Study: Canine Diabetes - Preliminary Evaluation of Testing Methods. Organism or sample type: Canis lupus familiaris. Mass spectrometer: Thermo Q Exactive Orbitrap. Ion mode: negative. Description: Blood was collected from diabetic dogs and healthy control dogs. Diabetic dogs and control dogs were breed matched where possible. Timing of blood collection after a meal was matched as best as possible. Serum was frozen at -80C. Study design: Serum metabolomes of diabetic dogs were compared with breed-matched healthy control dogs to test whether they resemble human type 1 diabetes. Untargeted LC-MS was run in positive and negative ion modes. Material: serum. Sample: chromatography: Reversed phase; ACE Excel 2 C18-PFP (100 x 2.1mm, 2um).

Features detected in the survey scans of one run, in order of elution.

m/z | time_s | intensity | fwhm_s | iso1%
451.1635 | 958 | 1.4e5 | 4 | -
453.1593 | 958 | 5.8e4 | 3 | -
349.2382 | 958 | 5.3e4 | 3 | -
486.3983 | 959 | 4.7e4 | 28 | -
445.3328 | 959 | 4.2e4 | 8 | 18
223.7983 | 961 | 3.2e4 | 13 | -
176.8590 | 962 | 5.1e4 | 85 | -
288.8368 | 962 | 3.8e4 | 11 | -
219.8533 | 963 | 5.0e4 | 91 | -
354.8286 | 963 | 3.6e4 | 44 | -
332.8464 | 964 | 3.7e4 | 44 | -
338.7610 | 965 | 4.0e4 | 53 | -
140.8873 | 965 | 3.3e4 | 14 | -
198.0784 | 965 | 3.2e4 | 10 | -
104.9287 | 966 | 1.0e5 | 212 | -
205.9371 | 966 | 7.7e4 | 29 | -
194.9736 | 966 | 6.0e4 | 14 | -
591.4628 | 966 | 4.8e4 | 7 | 42
329.2487 | 967 | 1.6e5 | 4 | 26
203.9393 | 967 | 1.2e5 | 54 | -
138.0671 | 967 | 4.1e4 | 12 | -
150.0671 | 967 | 3.7e4 | 18 | -
340.8592 | 967 | 3.4e4 | 11 | -
92.0250 | 968 | 3.2e5 | 77 | 3
90.0094 | 968 | 9.0e4 | 3 | -
104.0252 | 968 | 6.7e4 | 6 | -
147.0674 | 968 | 4.6e4 | 11 | -
95.0249 | 968 | 4.6e4 | 7 | -
191.0572 | 968 | 3.7e4 | 18 | -
125.0359 | 968 | 3.3e4 | 20 | -
97.0406 | 968 | 3.2e4 | 12 | -
252.9032 | 971 | 8.4e4 | 135 | -
128.9285 | 972 | 4.5e4 | 11 | -
900.5090 | 972 | 3.2e4 | 47 | -
215.0329 | 972 | 3.2e4 | 9 | -
142.9290 | 973 | 4.5e5 | 154 | -
107.0361 | 973 | 4.3e5 | 59 | -
99.9254 | 973 | 3.7e5 | 42 | -
427.1634 | 973 | 3.2e5 | 6 | 25
98.9389 | 973 | 2.9e5 | 119 | -
140.9861 | 973 | 1.8e5 | 333 | -
347.2202 | 973 | 1.7e5 | 4 | 30
123.9020 | 973 | 1.6e5 | 65 | -
161.9352 | 973 | 1.5e5 | 10 | -
398.1320 | 973 | 1.3e5 | 4 | 36
473.2825 | 973 | 1.3e5 | 15 | 33
693.4121 | 973 | 1.2e5 | 3 | -
377.1634 | 973 | 8.8e4 | 3 | -
146.9658 | 973 | 8.4e4 | 13 | -
137.9865 | 973 | 7.0e4 | 5 | -
113.9265 | 973 | 6.6e4 | 101 | -
408.1608 | 973 | 6.1e4 | 5 | 39
82.9537 | 973 | 5.5e4 | 53 | -
417.1344 | 973 | 5.2e4 | 4 | -
138.9707 | 973 | 4.9e4 | 5 | -
195.9057 | 973 | 4.3e4 | 89 | -
83.9301 | 973 | 4.1e4 | 25 | -
163.9313 | 973 | 3.9e4 | 6 | -
102.9324 | 974 | 3.1e5 | 90 | -
162.9310 | 974 | 3.1e5 | 6 | -
325.2381 | 974 | 1.9e5 | 4 | 20
661.3980 | 974 | 1.3e5 | 4 | 44
533.1815 | 974 | 9.7e4 | 11 | 37
125.9000 | 974 | 9.2e4 | 71 | -
499.0939 | 974 | 6.6e4 | 6 | -
415.2075 | 974 | 6.2e4 | 4 | -
425.1628 | 974 | 3.9e4 | 5 | -
495.1502 | 975 | 4.5e4 | 6 | -
145.0518 | 976 | 3.1e5 | 14 | -
131.0363 | 976 | 3.0e5 | 32 | -
107.0441 | 976 | 1.8e5 | 40 | -
122.0360 | 976 | 1.6e5 | 35 | -
163.0624 | 976 | 1.5e5 | 43 | -
132.0566 | 976 | 1.3e5 | 3 | -
133.0519 | 976 | 1.2e5 | 95 | -
134.0359 | 976 | 1.1e5 | 30 | -
148.0516 | 976 | 1.0e5 | 3 | -
149.0465 | 976 | 9.7e4 | 46 | -
108.0202 | 976 | 9.0e4 | 29 | -
107.0250 | 976 | 8.8e4 | 21 | -
186.0784 | 976 | 7.0e4 | 8 | -
159.0674 | 976 | 6.9e4 | 3 | -
194.9736 | 976 | 6.5e4 | 11 | -
90.0093 | 976 | 6.4e4 | 4 | -
104.0252 | 976 | 6.3e4 | 3 | -
172.0629 | 976 | 5.9e4 | 23 | -
175.0625 | 976 | 5.5e4 | 3 | -
134.0724 | 976 | 5.0e4 | 3 | -
144.0566 | 976 | 4.4e4 | 24 | -
184.0627 | 976 | 4.3e4 | 4 | -
113.0354 | 976 | 3.6e4 | 3 | -
177.0781 | 976 | 3.5e4 | 5 | -
445.3327 | 977 | 4.8e4 | 5 | 42
332.8464 | 980 | 3.4e4 | 23 | -
288.8368 | 980 | 3.8e4 | 44 | -
264.8590 | 980 | 3.8e4 | 45 | -
99.9254 | 981 | 2.8e5 | 7 | -
116.9623 | 982 | 1.5e5 | 25 | -
879.5947 | 983 | 6.2e4 | 62 | -
299.2589 | 983 | 4.4e4 | 4 | -
